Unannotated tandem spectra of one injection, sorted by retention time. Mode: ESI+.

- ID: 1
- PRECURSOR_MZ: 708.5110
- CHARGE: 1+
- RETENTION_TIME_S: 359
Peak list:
495.2655 : 100 / 439.2030 : 52 / 551.3281 : 51 / 607.3907 : 47 / 496.2688 : 41 /
663.4529 : 37 / 383.1404 : 28 / 608.3938 : 26 / 552.3315 : 23 / 664.4563 : 22 /
440.2062 : 18 / 327.0776 : 10 / 384.1439 : 7 / 497.2715 : 5 / 609.3972 : 5 /
665.4601 : 5 / 553.3354 : 4 / 441.2091 : 3 / 328.0810 : 2

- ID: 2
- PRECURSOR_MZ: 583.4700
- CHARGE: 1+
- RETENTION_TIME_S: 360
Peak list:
89.0603 : 100 / 254.1388 : 69 / 236.1318 : 37 / 238.1115 : 23 / 85.1028 : 22 /
257.2518 : 19 / 296.1900 : 11 / 95.0866 : 11 / 97.1026 : 10 / 85.0773 : 10 /
109.1026 : 9 / 145.1025 : 9 / 133.0873 : 9 / 131.1082 : 9 / 119.0867 : 8 /
87.0451 : 8 / 133.1025 : 8 / 366.2688 : 7 / 255.1450 : 7 / 135.1190 : 6 /
315.2917 : 6 / 157.1032 : 6 / 105.0712 : 6 / 184.0625 : 6 / 447.3541 : 6 /
436.7857 : 5 / 121.1025 : 5 / 197.1347 : 5

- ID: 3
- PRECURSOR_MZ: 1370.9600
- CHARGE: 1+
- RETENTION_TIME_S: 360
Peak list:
495.2656 : 100 / 663.4531 : 79 / 551.3283 : 61 / 607.3907 : 51 / 439.2033 : 40 /
664.4562 : 33 / 496.2690 : 31 / 552.3309 : 20 / 608.3941 : 19 / 383.1404 : 16 /
440.2057 : 8 / 708.5097 : 8 / 327.0773 : 5 / 495.1974 : 4 / 665.4709 : 4

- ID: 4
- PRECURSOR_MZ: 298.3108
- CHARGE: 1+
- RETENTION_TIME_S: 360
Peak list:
298.3152 : 100 / 102.0917 : 5 / 186.2216 : 4 / 116.1085 : 2 / 81.0712 : 2 /
109.1027 : 2 / 83.0867 : 2 / 89.0612 : 2 / 88.0771 : 2 / 87.0453 : 2 /
95.0866 : 1 / 103.0401 : 1 / 265.2198 : 1 / 85.1021 : 1 / 283.1786 : 1 /
133.0871 : 1

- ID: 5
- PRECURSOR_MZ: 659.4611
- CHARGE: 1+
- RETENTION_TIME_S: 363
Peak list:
659.4598 : 100 / 599.4392 : 33 / 269.1501 : 27 / 600.4415 : 25 / 577.4687 : 14 /
223.1474 : 12 / 353.2129 : 9 / 381.2788 : 9 / 465.3393 : 5 / 443.3327 : 4 /
375.1955 : 4 / 578.4692 : 4 / 487.3166 : 4 / 547.3416 : 4 / 357.2559 : 3 /
191.9490 : 3 / 109.1025 : 3 / 270.3178 : 3 / 112.0880 : 3 / 295.1621 : 3 /
130.9910 : 2 / 213.0239 : 2 / 139.1239 : 2

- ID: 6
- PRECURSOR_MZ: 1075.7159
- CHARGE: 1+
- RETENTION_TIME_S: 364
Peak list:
685.4350 : 100 / 686.4395 : 45 / 413.2658 : 33 / 414.2759 : 9 / 687.4530 : 3 /
301.1430 : 3

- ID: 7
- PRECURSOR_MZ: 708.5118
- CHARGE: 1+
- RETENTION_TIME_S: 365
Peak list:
495.2656 : 100 / 439.2030 : 54 / 551.3287 : 52 / 607.3912 : 46 / 663.4533 : 43 /
496.2691 : 38 / 608.3939 : 30 / 383.1405 : 28 / 664.4574 : 24 / 552.3323 : 23 /
440.2059 : 18 / 327.0783 : 10 / 384.1440 : 9 / 497.2740 : 6 / 665.4661 : 6 /
609.3997 : 5 / 553.3474 : 4 / 495.1985 : 3

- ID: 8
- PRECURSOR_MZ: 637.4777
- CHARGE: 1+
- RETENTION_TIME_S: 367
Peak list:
269.1494 : 100 / 223.1438 : 95 / 423.2854 : 62 / 577.4574 : 53 / 177.0573 : 51 /
381.2750 : 51 / 251.1388 : 47 / 311.1602 : 36 / 465.3331 : 33 / 353.2071 : 30 /
637.4771 : 29 / 424.2903 : 23 / 363.2629 : 22 / 578.4573 : 22 / 553.4315 : 22 /
178.0580 : 21 / 270.1540 : 17 / 466.3360 : 16 / 224.1481 : 16 / 205.1332 : 15 /
145.0301 : 14 / 311.2992 : 14 / 139.1248 : 14 / 382.2836 : 13 / 177.1413 : 12 /
395.2979 : 12 / 441.3051 : 11 / 335.2025 : 11

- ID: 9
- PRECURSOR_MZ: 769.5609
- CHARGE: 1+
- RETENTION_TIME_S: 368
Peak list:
334.1646 : 100 / 352.1751 : 79 / 288.1591 : 43 / 408.2377 : 34 / 306.1701 : 27 /
316.1537 : 22 / 242.1535 : 22 / 270.1491 : 21 / 260.1643 : 20 / 335.1678 : 20 /
353.1793 : 18 / 184.0733 : 12 / 664.5004 : 10 / 663.4910 : 10 / 243.1418 : 7 /
409.2477 : 6 / 307.1780 : 6 / 298.1486 : 6 / 379.2305 : 6 / 85.0773 : 6 /
334.1288 : 5 / 195.0058 : 5 / 390.2325 : 5 / 352.1355 : 4 / 261.1494 : 3 /
289.1688 : 3 / 215.1458 : 3 / 491.3549 : 3

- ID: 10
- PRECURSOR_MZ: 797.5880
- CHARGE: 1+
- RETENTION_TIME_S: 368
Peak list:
334.1652 : 100 / 352.1757 : 75 / 184.0735 : 49 / 85.0774 : 41 / 408.2470 : 36 /
288.1635 : 36 / 306.1740 : 14 / 335.1721 : 14 / 353.1847 : 12 / 270.1526 : 11 /
260.1684 : 10 / 242.1569 : 10 / 316.1575 : 7 / 317.1622 : 7 / 409.2467 : 6 /
396.8401 : 6 / 451.9409 : 6 / 208.9489 : 6 / 92.9138 : 6

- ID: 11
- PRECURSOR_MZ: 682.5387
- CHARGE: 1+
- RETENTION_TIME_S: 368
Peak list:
308.1490 : 100 / 223.1477 : 44 / 269.1493 : 37 / 577.4562 : 36 / 234.1527 : 31 /
381.2738 : 24 / 465.3317 : 23 / 423.2849 : 22 / 353.2068 : 21 / 578.4610 : 20 /
290.1395 : 20 / 309.1524 : 15 / 244.1328 : 13 / 262.1436 : 13 / 364.2189 : 13 /
311.1606 : 13 / 637.4913 : 11 / 251.1435 : 10 / 153.0569 : 10 / 666.6523 : 9 /
280.1591 : 9 / 424.2969 : 9 / 335.2021 : 8 / 282.2834 : 7 / 363.2702 : 7 /
466.3451 : 7 / 205.1360 : 7 / 497.2805 : 6

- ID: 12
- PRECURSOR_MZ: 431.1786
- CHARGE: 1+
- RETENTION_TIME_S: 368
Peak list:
431.1784 : 100 / 155.0702 : 47 / 173.0810 : 12 / 217.1070 : 7 / 111.0442 : 6 /
389.1886 : 4 / 119.0872 : 4 / 83.0504 : 3 / 416.1604 : 3 / 127.0771 : 3 /
87.0452 : 3 / 415.1527 : 3 / 95.0866 : 2 / 129.0556 : 1 / 101.0611 : 1 /
89.0608 : 1 / 83.0868 : 1 / 133.0867 : 1

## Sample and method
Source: Zea mays
MS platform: Q-Exactive
Method: Q-Exactive LC-MS/MS
Study: 3D-Maize I
Keywords: Maize, Metabolomics, LC-MS/MS
